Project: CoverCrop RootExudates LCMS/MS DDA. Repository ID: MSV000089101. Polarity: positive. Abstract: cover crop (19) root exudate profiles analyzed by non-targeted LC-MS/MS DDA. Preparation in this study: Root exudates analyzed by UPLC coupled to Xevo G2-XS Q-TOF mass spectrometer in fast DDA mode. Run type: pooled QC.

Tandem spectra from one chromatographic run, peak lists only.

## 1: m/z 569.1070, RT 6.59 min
560.298;17, 552.377;10, 537.853;19, 532.230;10, 511.892;16, 496.245;15, 453.229;10, 453.119;49, 435.194;10, 432.796;13, 429.214;12, 413.138;11, 381.302;14, 377.160;11, 360.259;25, 343.103;12, 335.220;26, 322.156;12, 319.120;11, 314.245;26, 255.102;15, 229.049;100, 229.038;20, 223.128;12, 222.191;12, 207.069;58, 207.061;16, 205.094;10, 197.044;10, 195.003;15, 149.025;20, 145.106;16, 140.073;11, 122.110;13, 104.112;13, 81.076;10

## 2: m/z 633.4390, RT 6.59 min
623.272;31, 618.319;30, 617.306;74, 611.253;71, 592.652;54, 560.273;31, 550.258;27, 549.234;32, 544.113;27, 535.196;35, 522.349;28, 519.183;26, 499.245;29, 498.087;27, 470.217;27, 463.308;76, 419.832;33, 407.079;43, 351.219;29, 331.078;30, 329.179;28, 319.147;100, 301.151;37, 284.057;35, 278.126;55, 276.241;48, 242.923;26, 213.089;29, 175.146;42, 140.023;28, 133.107;28

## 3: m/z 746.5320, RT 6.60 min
746.541;100, 729.563;1, 711.476;1, 706.401;1, 703.217;1, 660.813;1, 653.150;1, 624.256;1, 617.210;1, 589.371;1, 579.205;1, 578.211;12, 577.203;28, 573.819;1, 560.213;2, 559.193;1, 559.176;1, 453.813;1, 445.298;1, 441.364;1, 423.356;2, 421.049;1, 408.172;1, 388.092;1, 282.232;1, 258.232;1, 217.198;1, 216.155;1, 209.079;1, 175.156;1, 175.115;1, 157.048;1, 156.083;2, 145.057;1, 145.048;3, 101.033;1

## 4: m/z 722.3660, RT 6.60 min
722.356;2, 704.382;3, 704.355;1, 456.198;15, 455.193;100, 438.170;2, 427.197;1, 410.176;3, 336.121;1, 310.145;2, 310.133;2, 293.110;2, 292.127;4, 290.114;1, 275.124;1, 274.117;13, 268.194;3, 250.185;1, 250.174;1, 146.061;4

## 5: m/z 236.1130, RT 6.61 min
234.133;4, 222.126;13, 221.121;100, 220.112;17, 207.108;3, 206.098;7, 205.087;3, 195.101;2, 165.067;2

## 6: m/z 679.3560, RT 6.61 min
679.347;84, 662.386;7, 626.080;7, 618.248;7, 614.250;7, 597.795;13, 583.759;8, 580.605;21, 498.307;14, 473.210;7, 471.290;7, 441.216;16, 440.230;18, 440.215;53, 417.131;9, 395.214;15, 391.175;8, 372.682;7, 367.209;7, 295.168;12, 287.215;9, 276.153;9, 275.147;17, 265.106;7, 260.151;16, 259.159;29, 259.145;100, 241.163;9, 240.158;7, 231.145;17, 222.157;16, 150.031;10, 146.071;9, 146.057;11, 120.079;13, 90.058;8

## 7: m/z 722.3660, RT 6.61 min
722.371;5, 692.786;1, 456.202;18, 455.193;100, 438.178;1, 438.163;2, 413.251;1, 393.137;1, 310.142;6, 293.116;1, 292.132;6, 275.121;1, 274.120;10, 268.191;3, 251.188;1, 250.185;2, 240.197;2, 222.187;2, 146.065;1, 146.058;1, 97.033;1

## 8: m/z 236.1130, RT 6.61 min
222.128;16, 221.120;100, 220.114;15, 208.113;4, 206.096;7, 190.129;3

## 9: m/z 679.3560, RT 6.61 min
679.363;100, 664.928;18, 661.373;13, 648.803;13, 635.304;22, 610.941;19, 580.293;20, 565.785;13, 540.870;14, 514.062;14, 499.296;18, 449.230;15, 441.217;38, 441.206;18, 440.226;90, 440.208;24, 393.229;15, 385.234;16, 383.197;13, 383.185;17, 379.143;19, 374.211;22, 367.203;14, 350.277;13, 321.149;15, 295.162;24, 259.146;95, 259.130;13, 251.102;18, 240.159;32, 231.156;36, 222.147;13, 194.121;17, 151.126;31, 146.061;13, 144.065;14

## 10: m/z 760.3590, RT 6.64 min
760.367;100, 743.365;1, 743.341;1, 742.344;1, 725.349;1, 724.348;1, 700.900;1, 661.977;1, 653.654;1, 638.295;1, 598.225;1, 551.236;2, 533.214;1, 516.277;1, 459.201;1, 432.164;1, 407.176;2, 406.184;5, 406.168;5, 388.177;1, 379.132;1, 355.203;1, 351.134;1, 319.142;1, 223.106;1, 156.078;13, 146.063;1, 110.079;1, 110.070;2, 93.040;1

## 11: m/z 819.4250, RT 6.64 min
819.430;22, 802.418;2, 801.425;4, 784.412;1, 705.395;2, 704.369;4, 553.248;26, 552.245;100, 438.198;5, 438.181;2, 437.182;29, 413.237;1, 407.197;4, 407.181;1, 395.238;2, 390.163;1, 389.192;2, 292.131;1, 274.118;7, 207.104;1, 146.060;2, 116.069;2

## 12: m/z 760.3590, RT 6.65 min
760.366;100, 746.056;1, 743.379;2, 743.316;1, 742.366;1, 738.389;1, 679.750;1, 674.858;1, 644.747;1, 615.400;1, 608.249;1, 600.900;1, 594.315;1, 577.300;1, 552.217;1, 551.225;2, 513.270;1, 490.131;1, 459.059;1, 424.230;1, 411.223;1, 408.196;1, 407.178;1, 406.194;2, 406.168;9, 397.805;2, 319.139;1, 269.109;1, 227.141;1, 201.084;1, 168.103;1, 156.089;2, 156.078;15, 110.080;1, 110.073;4, 99.044;1

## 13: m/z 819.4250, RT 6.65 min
819.425;20, 802.427;1, 705.384;1, 704.363;5, 696.239;1, 686.354;2, 663.467;1, 554.252;2, 553.248;28, 552.246;100, 541.305;2, 535.221;1, 438.202;1, 438.183;5, 437.182;28, 433.174;1, 413.247;3, 409.185;1, 407.192;2, 407.179;1, 395.236;2, 390.158;1, 389.193;2, 274.122;6, 116.072;2

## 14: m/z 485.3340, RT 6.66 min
468.351;4, 467.355;5, 449.323;1, 433.221;2, 431.310;2, 376.242;1, 363.171;1, 337.291;1, 321.217;1, 308.143;1, 302.251;2, 301.260;4, 301.246;5, 301.236;2, 289.149;2, 285.243;1, 285.227;4, 284.225;49, 283.248;12, 283.238;25, 283.154;1, 272.183;1, 267.217;16, 266.213;100, 265.240;3, 265.223;4, 262.953;2, 249.191;3, 238.193;2, 185.117;2, 184.137;2, 184.129;2, 166.124;17, 100.112;4, 98.095;2, 83.090;3

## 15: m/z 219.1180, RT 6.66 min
217.089;13, 205.091;16, 204.079;14, 203.145;10, 179.120;6, 176.114;22, 164.072;15, 162.096;8, 161.043;23, 160.043;10, 159.120;10, 159.008;7, 145.103;12, 143.084;7, 143.075;17, 138.091;8, 138.055;8, 137.073;23, 136.084;6, 128.049;9, 121.095;6, 120.043;41, 115.056;7, 110.065;10, 107.077;12, 95.067;11, 94.072;41, 94.068;100, 94.062;74, 93.079;32, 93.064;19, 92.056;23, 92.049;20, 91.058;7, 77.043;12, 77.039;28

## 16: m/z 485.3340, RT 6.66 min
467.357;6, 467.340;4, 467.203;2, 449.168;1, 446.864;2, 445.220;2, 351.176;2, 301.256;6, 301.245;7, 285.237;2, 285.223;4, 284.225;54, 283.252;7, 283.236;28, 267.218;10, 267.205;2, 266.210;100, 265.241;4, 265.223;2, 262.983;1, 249.187;3, 249.175;1, 238.224;2, 231.989;2, 213.169;3, 209.163;1, 167.125;4, 166.134;4, 166.125;13, 149.097;2, 139.119;3, 139.025;2, 114.090;2, 100.110;3, 98.106;2, 83.086;3

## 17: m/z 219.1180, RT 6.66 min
205.062;5, 204.082;10, 203.082;13, 202.075;13, 192.106;5, 189.068;5, 178.082;6, 173.072;6, 173.056;6, 159.114;9, 152.984;7, 151.006;7, 145.099;6, 143.089;5, 137.066;15, 135.081;5, 133.093;5, 133.052;7, 130.077;11, 121.049;5, 120.044;14, 119.056;6, 117.071;8, 112.992;5, 110.085;7, 105.073;5, 105.066;6, 104.046;6, 103.056;11, 95.080;14, 94.067;100, 92.057;12, 92.046;11, 91.055;9, 77.039;18, 69.035;5

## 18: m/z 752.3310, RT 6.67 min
752.338;100, 616.287;4, 615.280;14, 400.271;1

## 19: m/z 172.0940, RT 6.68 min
158.109;2, 157.099;26, 156.098;2, 156.084;2, 155.086;1, 143.090;6, 143.080;6, 142.078;100, 141.071;33, 129.070;7, 128.072;3, 128.063;6, 115.058;9

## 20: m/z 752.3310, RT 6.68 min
752.339;100, 743.052;1, 671.297;1, 639.031;1, 616.286;5, 615.280;16, 580.762;1, 569.279;1, 480.822;1, 452.223;1, 447.310;1

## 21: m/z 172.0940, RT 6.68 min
158.106;2, 157.101;39, 156.098;1, 143.083;6, 142.078;100, 141.071;26, 130.081;1, 129.070;10, 128.065;5, 127.054;1, 115.055;7

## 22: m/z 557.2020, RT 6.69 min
542.196;4, 540.299;6, 472.193;6, 471.235;3, 471.201;7, 471.183;26, 456.137;4, 454.176;18, 454.161;4, 453.177;37, 453.159;7, 426.167;4, 409.372;4, 386.166;7, 385.147;38, 368.133;8, 367.138;100, 351.212;4, 336.384;6, 335.221;3, 335.161;5, 299.115;47, 299.100;11, 290.121;4, 287.197;5, 282.102;12, 281.116;11, 281.099;78, 277.143;4, 234.210;4, 220.127;4, 213.078;12, 211.033;4, 195.072;19, 195.058;15, 115.101;3

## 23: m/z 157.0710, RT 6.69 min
142.079;50, 141.071;100, 129.064;2, 128.065;2, 128.059;3, 115.055;22, 114.052;1

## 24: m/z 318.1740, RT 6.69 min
301.273;18, 278.146;10, 277.181;6, 276.189;12, 261.219;8, 258.185;11, 258.161;12, 237.057;7, 236.171;28, 236.160;9, 229.135;11, 219.100;8, 218.156;13, 218.129;9, 215.148;8, 212.078;8, 205.080;15, 196.100;8, 192.111;17, 192.079;6, 191.107;39, 191.072;100, 175.076;19, 173.062;6, 165.079;10, 161.058;29, 159.076;18, 154.073;7, 147.078;7, 142.125;21, 142.073;7, 136.089;6, 136.076;6, 135.081;91, 124.051;12, 121.028;46

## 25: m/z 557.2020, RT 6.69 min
539.226;8, 535.215;6, 514.154;11, 503.787;6, 500.252;6, 499.267;7, 472.189;12, 471.189;43, 471.171;13, 454.183;7, 453.188;41, 453.171;18, 402.316;6, 386.156;6, 385.163;12, 385.143;52, 368.147;15, 367.150;21, 367.138;64, 367.126;16, 338.182;8, 320.082;5, 300.111;8, 299.109;32, 299.100;12, 281.104;100, 267.173;8, 254.146;10, 247.178;8, 213.129;20, 213.075;11, 195.063;16, 159.127;6, 147.120;12, 146.061;12, 114.094;6

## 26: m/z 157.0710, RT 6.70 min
153.069;2, 143.082;3, 142.077;45, 141.071;100, 130.076;1, 129.072;2, 128.065;7, 127.056;2, 116.059;3, 115.056;23, 114.051;3, 114.043;1, 113.043;2

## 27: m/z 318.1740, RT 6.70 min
277.212;10, 277.144;13, 236.164;45, 236.133;11, 231.079;10, 226.121;17, 203.130;10, 202.109;22, 201.096;13, 191.107;100, 191.079;50, 191.069;68, 188.125;13, 184.133;29, 179.110;11, 173.145;9, 173.102;24, 173.093;23, 168.072;11, 167.080;13, 161.057;28, 159.089;10, 159.081;19, 145.069;16, 135.087;66, 135.078;26, 133.069;13, 127.008;10, 122.027;15, 121.031;65, 115.155;9, 107.051;14, 105.077;13, 103.059;11, 83.087;15, 79.051;9

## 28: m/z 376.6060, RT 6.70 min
363.147;51, 359.261;34, 359.244;46, 348.208;37, 336.199;47, 324.162;35, 308.190;100, 298.102;47, 294.160;43, 290.085;37, 283.210;35, 279.117;48, 278.147;37, 277.147;35, 250.083;44, 218.130;66, 212.073;44, 209.065;48, 196.081;37, 192.099;43, 191.105;58, 189.173;48, 186.134;40, 184.063;38, 175.157;37, 171.091;66, 161.134;57, 152.040;37, 149.058;38, 147.111;46, 134.106;80, 131.047;43, 121.108;38, 118.065;44, 110.077;47, 107.055;69

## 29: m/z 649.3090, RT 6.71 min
649.317;23, 641.466;26, 641.187;10, 640.954;10, 632.313;20, 631.381;12, 618.338;12, 584.912;18, 584.445;19, 577.946;10, 577.447;10, 577.420;10, 577.201;13, 572.876;18, 568.209;11, 549.392;12, 520.873;12, 495.788;17, 493.369;12, 492.878;12, 454.321;11, 442.269;10, 428.171;14, 391.224;13, 383.158;10, 367.207;12, 351.275;10, 299.150;17, 247.109;100, 222.146;19, 219.113;16, 151.107;13, 146.062;39, 146.054;13, 114.095;9

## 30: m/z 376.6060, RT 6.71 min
359.220;39, 345.171;19, 333.190;19, 331.200;100, 320.261;26, 319.138;19, 318.171;29, 317.221;37, 303.162;37, 287.116;37, 287.103;27, 279.112;21, 277.148;19, 264.110;26, 257.175;20, 249.088;21, 244.146;21, 242.095;32, 238.218;39, 222.082;25, 218.163;35, 217.132;36, 213.089;33, 209.100;52, 198.080;47, 198.053;19, 187.121;32, 167.112;29, 141.072;42, 135.075;24, 132.109;38, 126.098;26, 111.075;18, 110.072;19, 109.085;21, 97.084;21

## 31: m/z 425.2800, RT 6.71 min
425.279;11, 389.234;11, 389.191;13, 384.189;13, 383.193;14, 382.220;12, 374.168;13, 365.203;12, 341.256;14, 326.289;29, 322.181;13, 316.194;9, 309.261;11, 268.211;12, 267.069;13, 265.107;14, 255.138;14, 248.223;11, 247.080;11, 233.180;12, 228.160;15, 223.140;22, 220.978;20, 210.097;17, 196.168;22, 183.170;11, 163.119;9, 156.147;23, 146.074;11, 141.126;11, 129.102;10, 117.093;36, 117.087;13, 114.093;100, 85.046;12, 59.047;18

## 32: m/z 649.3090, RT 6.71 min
641.977;35, 641.458;44, 640.964;36, 632.877;28, 621.344;29, 602.321;22, 578.408;29, 577.451;24, 577.421;24, 564.208;30, 549.410;55, 527.386;62, 493.364;32, 452.188;77, 416.081;58, 383.165;50, 367.198;57, 365.153;22, 282.108;32, 279.138;22, 265.115;35, 258.125;43, 247.114;77, 247.102;79, 245.153;28, 236.112;34, 220.133;22, 210.156;60, 194.152;36, 160.074;23, 146.069;33, 146.060;100, 118.065;33

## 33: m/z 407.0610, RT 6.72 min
390.178;11, 389.267;11, 369.238;15, 362.102;12, 360.228;10, 349.174;13, 347.223;9, 343.242;10, 325.848;11, 325.049;24, 325.037;100, 305.112;13, 303.132;10, 295.172;13, 285.264;13, 281.053;41, 281.042;10, 274.126;12, 264.104;19, 263.185;9, 250.148;10, 244.055;12, 243.143;11, 242.965;38, 242.956;65, 233.150;9, 227.110;13, 222.178;10, 198.964;24, 190.145;10, 183.112;28, 168.017;12, 137.083;12, 126.074;11, 122.096;9, 97.066;9

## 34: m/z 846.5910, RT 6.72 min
846.592;100, 841.688;1, 841.302;1, 840.389;1, 839.233;1, 829.366;1, 825.190;1, 803.448;1, 801.271;1, 797.069;1, 766.990;1, 762.377;1, 761.270;1, 760.368;1, 740.602;1, 715.477;1, 708.792;1, 704.886;1, 684.036;1, 613.827;1, 610.499;1, 606.126;1, 597.306;1, 566.252;1, 534.791;1, 533.303;1, 504.174;1, 460.265;1, 441.347;2, 395.213;1, 328.212;1, 224.205;2, 205.122;1

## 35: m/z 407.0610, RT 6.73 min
389.276;13, 389.111;11, 369.243;12, 366.280;19, 325.048;16, 325.033;41, 308.212;13, 306.239;13, 279.166;12, 279.120;11, 275.169;13, 264.095;23, 256.217;16, 255.135;17, 250.134;18, 250.079;15, 245.164;11, 243.200;23, 242.956;100, 239.107;17, 226.110;10, 225.014;15, 223.102;13, 207.061;11, 206.031;11, 201.130;26, 198.975;31, 198.964;28, 196.112;12, 173.104;26, 171.113;18, 145.099;10, 123.091;15, 121.108;17, 112.078;10, 98.064;10

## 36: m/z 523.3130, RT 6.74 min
505.337;7, 434.698;6, 425.271;19, 424.290;13, 424.268;100, 406.279;6, 406.258;5, 405.277;18, 306.208;11

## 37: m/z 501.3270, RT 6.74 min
501.331;3, 483.908;3, 483.359;3, 483.342;3, 465.337;3, 465.258;3, 444.161;3, 438.339;14, 437.353;17, 437.335;32, 419.328;12, 403.105;12, 403.091;6, 392.340;7, 391.332;17, 367.270;7, 366.266;23, 361.174;4, 354.020;3, 348.259;4, 339.280;5, 338.270;52, 331.135;4, 331.124;8, 331.111;8, 321.270;11, 321.253;3, 320.261;100, 250.196;3, 249.197;6, 249.185;8, 118.088;7, 114.088;8, 112.120;3, 72.085;10, 72.080;6

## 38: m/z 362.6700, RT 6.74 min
269.118;2, 264.128;2, 236.111;2, 224.202;6, 211.149;2, 181.089;2, 166.061;1, 165.066;2, 165.058;3, 148.078;2, 147.079;9, 147.068;8, 147.061;4, 147.045;2, 146.061;100, 136.078;6, 135.114;2, 135.071;9, 130.051;11, 129.071;2, 129.064;3, 127.085;2, 123.044;2, 121.085;2, 120.085;8, 120.078;7, 119.074;3, 119.048;2, 118.066;53, 117.059;4, 114.092;2, 103.057;2, 99.012;2, 91.056;9, 84.043;2, 72.081;27

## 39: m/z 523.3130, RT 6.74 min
466.151;4, 444.238;6, 424.269;100, 405.269;10, 343.168;4, 325.202;4, 315.208;4, 294.178;4, 279.118;4, 275.193;5, 135.078;5, 125.101;4, 99.088;4

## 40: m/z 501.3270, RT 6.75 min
492.863;4, 484.326;6, 465.348;4, 465.295;4, 444.168;5, 438.341;12, 437.339;53, 419.329;4, 412.195;4, 403.104;37, 395.218;5, 391.333;27, 366.279;6, 366.260;18, 345.066;8, 339.272;11, 338.793;11, 338.293;10, 338.269;28, 333.265;4, 331.116;24, 321.262;12, 320.258;100, 305.117;5, 267.188;5, 254.866;4, 249.193;7, 220.945;11, 202.123;6, 183.133;4, 139.047;5, 114.090;5, 109.113;4, 107.087;4, 100.114;5, 72.081;5
